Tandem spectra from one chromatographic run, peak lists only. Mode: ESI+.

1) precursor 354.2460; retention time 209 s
strong (>30%): 85.0653 103.0767 161.1342 203.0318 354.2469
medium (5-30%): 113.0561 115.0730 129.0872 133.0884 134.9987 195.0253 249.1787 302.1790 344.9222

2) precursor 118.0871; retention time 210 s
strong (>30%): 118.0878
medium (5-30%): 78.4337 100.9570 108.5945

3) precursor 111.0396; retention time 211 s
strong (>30%): 76.8781 87.0025 88.0085 96.0174 97.0275 99.0121 103.8659 111.0381
medium (5-30%): 79.0988 98.8765

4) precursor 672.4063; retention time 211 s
strong (>30%): 89.0609 95.0479 136.0725 173.0635 177.0561 179.0722 211.0751 221.1332 431.1716 431.2170 469.7861 513.7806 571.0790 663.8846

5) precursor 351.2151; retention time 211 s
strong (>30%): 329.0705 333.0927 351.2103
medium (5-30%): 133.1044 235.0941 236.0938 275.1262 280.1111 282.9731 305.1165 317.9260 331.2196 334.2911 335.1931

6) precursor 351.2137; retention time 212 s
strong (>30%): 109.0632 125.0559 127.9896 132.1041 201.1328 211.0838 217.1458 229.0966 276.2055 312.2028 332.1937 337.1943 347.1891 349.1729

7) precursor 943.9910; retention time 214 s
strong (>30%): 205.0792 262.9128 303.1404 359.1057 521.3694 611.2586 833.2118 928.0375 943.9822
medium (5-30%): 240.1645 305.1720 321.1490 355.0936 537.2853

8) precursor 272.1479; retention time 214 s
strong (>30%): 149.0589 190.8750 219.1040 232.0245 251.0713 255.1702
medium (5-30%): 133.0883 181.0622 217.0666 229.1146 256.1619
weak (<5%): 237.7522

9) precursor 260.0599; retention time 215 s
strong (>30%): 92.0269 169.0422
medium (5-30%): 75.0019 94.0254 169.0000 169.0879 170.0449 171.0378 174.0744 218.0870 226.1034 242.1835 243.1528 260.0589

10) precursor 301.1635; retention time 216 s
strong (>30%): 125.0603 137.0625 157.0870 159.0214 177.0455 212.0813 233.0399 247.1243 249.8097 265.1429 265.2322 277.0948 283.1654 284.1446

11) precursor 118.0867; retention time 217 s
strong (>30%): 118.0870
medium (5-30%): 98.9991

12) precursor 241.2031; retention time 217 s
strong (>30%): 241.2043
medium (5-30%): 111.0402 111.0821 123.1161 140.1444 141.1463 161.0938 162.0616 163.0196 179.1015 207.1483 208.0248 209.1502

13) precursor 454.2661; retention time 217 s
strong (>30%): 155.0655 170.0639 173.0400 175.0752 219.1187 243.1311 290.1373 335.6664 347.1816 413.2810 437.2123 437.2406 452.2660 454.2633

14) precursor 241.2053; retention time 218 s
strong (>30%): 80.9464 85.0628 118.0843 186.2047 200.9947 205.0992 223.1153 223.1688 225.0854 225.1122 241.2023

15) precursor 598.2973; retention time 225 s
strong (>30%): 184.0717 596.3696 598.3026
medium (5-30%): 95.0498 164.9262 167.0733 175.1093 191.1497 249.1127 309.1612 323.9052 345.0623 349.1900 407.1850

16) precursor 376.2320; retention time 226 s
strong (>30%): 99.0466 154.0891 160.1062 161.0988 188.1281 206.1338 217.1427 239.1089 269.0956 285.2078 358.2314 359.1658 369.2419 376.2315

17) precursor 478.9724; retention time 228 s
strong (>30%): 107.0491 283.1672
medium (5-30%): 89.0672 123.0855 145.0479 204.0726 209.1186 217.1427 284.1757 305.1546 309.2101 311.1953 441.2397 472.7940

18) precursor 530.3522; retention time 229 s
strong (>30%): 103.0752 117.0970 147.1028 187.1117 191.1276 229.1597 371.2041 475.2610 519.5098 530.3550
medium (5-30%): 121.0667 167.1008 473.2176 499.0981

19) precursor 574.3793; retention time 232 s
strong (>30%): 107.0875 177.1064 190.0903 208.1481 281.0835 297.1376 399.6905 538.4887 574.3821
medium (5-30%): 159.1142 277.1744 425.2643 535.1494 537.3545

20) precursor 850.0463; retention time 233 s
strong (>30%): 203.9960 282.1443 301.1121 308.1101 312.0833 402.9680 416.1472 472.0250 491.1627 552.0338 582.4559 695.0120 807.9968 848.0592

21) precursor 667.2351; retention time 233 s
strong (>30%): 667.2416
medium (5-30%): 95.0498 106.0389 126.1030 151.1129 175.0726 177.0694 209.1503 237.1519 270.8335 403.2196 467.1702 611.3080 633.4259

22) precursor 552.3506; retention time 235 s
strong (>30%): 103.0693 146.0872 155.1052 178.1159 221.1413 232.1367 243.1539 280.1079 349.9022 359.8748 392.1318 488.1233 526.9883 541.3206

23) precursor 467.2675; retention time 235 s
strong (>30%): 137.0576 138.1022 153.1062 165.0515 167.0675 241.1608 293.1181 313.1696 325.1624 366.0633 427.0949 431.2214 451.2598 467.2733

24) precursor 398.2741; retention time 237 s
strong (>30%): 101.0569 103.0723 139.9609 147.0996 181.0782 216.8939 223.0559 265.1449 305.1685 340.0695 342.6553 354.2476 391.1716 398.2767

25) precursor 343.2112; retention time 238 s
strong (>30%): 109.0997 111.0821 112.0374 121.0952 133.1021 138.1255 166.0617 217.1984 242.0042 262.2300 308.2217 319.1465 326.2300 327.1792

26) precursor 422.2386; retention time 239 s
strong (>30%): 124.0442 139.0826 154.0941 213.1120 219.0156 227.1243 246.1408 290.1473 329.2001 339.2341 375.2251 385.2141 387.2379 388.2102

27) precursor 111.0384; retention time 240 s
strong (>30%): 88.0227 99.0110
medium (5-30%): 87.0007

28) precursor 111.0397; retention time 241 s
strong (>30%): 87.0034 88.0235 96.0077 97.0306

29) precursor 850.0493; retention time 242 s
strong (>30%): 105.0831 125.0960 207.0647 668.2079 687.7059 733.6630 788.7982 807.9926 813.8675 847.3109
medium (5-30%): 311.1711 374.1595 477.2440 696.0093

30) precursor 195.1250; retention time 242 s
strong (>30%): 131.0893 133.0196 137.0948 162.0592 172.0921 175.0490 177.0166 177.0906

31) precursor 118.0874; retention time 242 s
strong (>30%): 118.0875
medium (5-30%): 101.0250

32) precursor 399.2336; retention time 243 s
strong (>30%): 399.2391
medium (5-30%): 99.0486 126.0985 141.0884 150.1078 151.0787 167.0752 232.1306 236.9621 295.2013 348.9174 359.1058 365.1942 381.2411

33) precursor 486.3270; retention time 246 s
strong (>30%): 103.0773 159.0992 171.1129 173.0766 183.1020 193.0785 211.1369 296.1823 310.1723 340.8692 452.2356 467.3376 486.3318
medium (5-30%): 434.2027

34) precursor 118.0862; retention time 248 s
strong (>30%): 118.0875
medium (5-30%): 76.4516

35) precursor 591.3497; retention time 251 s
strong (>30%): 278.1898
medium (5-30%): 127.1342 133.0838 144.0758 193.0979 233.1312 243.1529 279.1955 288.7473 344.1326 394.7380 408.7069 553.1601 573.1714

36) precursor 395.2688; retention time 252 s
strong (>30%): 118.0864
medium (5-30%): 92.0618 117.9655 119.0879 167.1059 189.1212 191.1441 199.2032 205.0705 225.1598 234.1337 338.1987 357.2320 384.6837

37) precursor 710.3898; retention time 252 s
strong (>30%): 278.1898 279.1949
medium (5-30%): 162.0691 195.0973 218.1193 237.0874 249.1158 258.0968 279.2234 280.1915 321.1703 371.1467 481.2342 493.7520

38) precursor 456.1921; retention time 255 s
strong (>30%): 121.0644 140.0666 163.0778 198.0852 221.1389 317.0614 348.1117 412.2346 419.1491 420.2610 423.2412 454.2105 454.2878 456.1940

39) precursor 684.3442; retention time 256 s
strong (>30%): 173.0805 217.1033 353.2350 433.2086 649.3057 684.3447
medium (5-30%): 97.0643 129.0555 155.0707 155.1049 389.1716 433.3246 636.1676 667.3049

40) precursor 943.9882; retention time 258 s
strong (>30%): 153.0791 165.1025 181.0997 265.1450 275.0636 301.1121 341.2107 389.1024 403.1237 598.3571 643.8348 689.1556 940.3721 943.9869

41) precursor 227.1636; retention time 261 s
strong (>30%): 123.1205 149.0647 189.1131 203.0856 211.1011 227.1659
medium (5-30%): 105.0341 111.1135 149.0817 203.9250 211.1588

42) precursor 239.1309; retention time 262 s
strong (>30%): 171.1129 221.1154 222.1453

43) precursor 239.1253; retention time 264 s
strong (>30%): 239.1282
medium (5-30%): 109.1089 203.2216 214.9921 223.1132 229.1116
weak (<5%): 123.1227 177.1091

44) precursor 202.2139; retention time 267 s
strong (>30%): 138.1300 162.0058 179.9777 184.2026
medium (5-30%): 93.8827 157.9777 199.9446

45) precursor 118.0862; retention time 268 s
strong (>30%): 118.0880
medium (5-30%): 99.0030

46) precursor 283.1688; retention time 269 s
strong (>30%): 76.0402 107.0522 133.0630 167.1470 189.1283 190.1286 213.0580 239.1458 241.8803 249.2538 266.1395 283.1658
medium (5-30%): 174.9252 227.0549

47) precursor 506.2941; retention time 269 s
strong (>30%): 183.1008 189.1075 207.1454 227.1262 233.1552 245.1389 255.1701 281.1600 301.1602 368.1654 408.2526 423.2823 433.1343 471.2616

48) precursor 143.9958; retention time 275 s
strong (>30%): 84.9601 91.0253 93.0238 102.0144 102.0364 103.0409 109.0352 111.0380 122.0244 122.0420 143.9946

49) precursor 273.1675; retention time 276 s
strong (>30%): 85.0647 158.9689 162.1047 172.9642 195.1350 219.1394 227.1360 239.1583 254.1869 255.2339 256.1653 256.2671 273.1696
medium (5-30%): 219.9907

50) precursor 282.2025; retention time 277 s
strong (>30%): 115.0795 153.1383 185.1268 218.2370 274.1249
medium (5-30%): 253.3161

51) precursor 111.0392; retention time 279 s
strong (>30%): 87.0025 88.0235 97.0281 100.0244 108.9532

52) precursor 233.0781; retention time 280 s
strong (>30%): 156.1169 199.1052 207.0397 211.0145 233.0746
medium (5-30%): 160.9929 203.0686

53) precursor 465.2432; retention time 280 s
strong (>30%): 119.0237 133.0655 155.1026 217.1458 227.0461 245.1368 246.1410 272.1469 411.1929 465.2468
medium (5-30%): 292.1183 298.1340 333.1908 419.2514

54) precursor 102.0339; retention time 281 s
strong (>30%): 88.5213 90.5260
medium (5-30%): 88.0235

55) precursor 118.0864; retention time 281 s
strong (>30%): 118.0867

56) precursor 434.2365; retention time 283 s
strong (>30%): 109.1047 140.0738 151.0420 156.0945 190.0930 209.1646 228.9582 229.1447 291.2287 293.1793 389.1887 399.2430 416.2770 417.2108

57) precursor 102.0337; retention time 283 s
strong (>30%): 88.0235 97.0287

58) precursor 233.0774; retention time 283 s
strong (>30%): 191.1195 200.1288 209.1330 217.1268

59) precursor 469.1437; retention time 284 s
strong (>30%): 145.0988 149.1060 175.1093 189.1048 195.0946 211.0664 231.1411 240.2273 279.1603 412.2995 435.3134 451.2805 454.3347 469.1450

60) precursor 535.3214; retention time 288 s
strong (>30%): 99.0426 168.1019 183.1197 193.0895 195.1363 221.1391 232.1274 358.2285 535.3195
medium (5-30%): 177.1143 230.7605 293.2132 398.2292 518.1154

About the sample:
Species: Homo sapiens
Acquired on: maXis
Clinical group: healthy
Method: C18 positive ESI, maXis Q-TOF
Treatment: common beauty products applied
Time: week 5.5
Material: skin swab, Face
Data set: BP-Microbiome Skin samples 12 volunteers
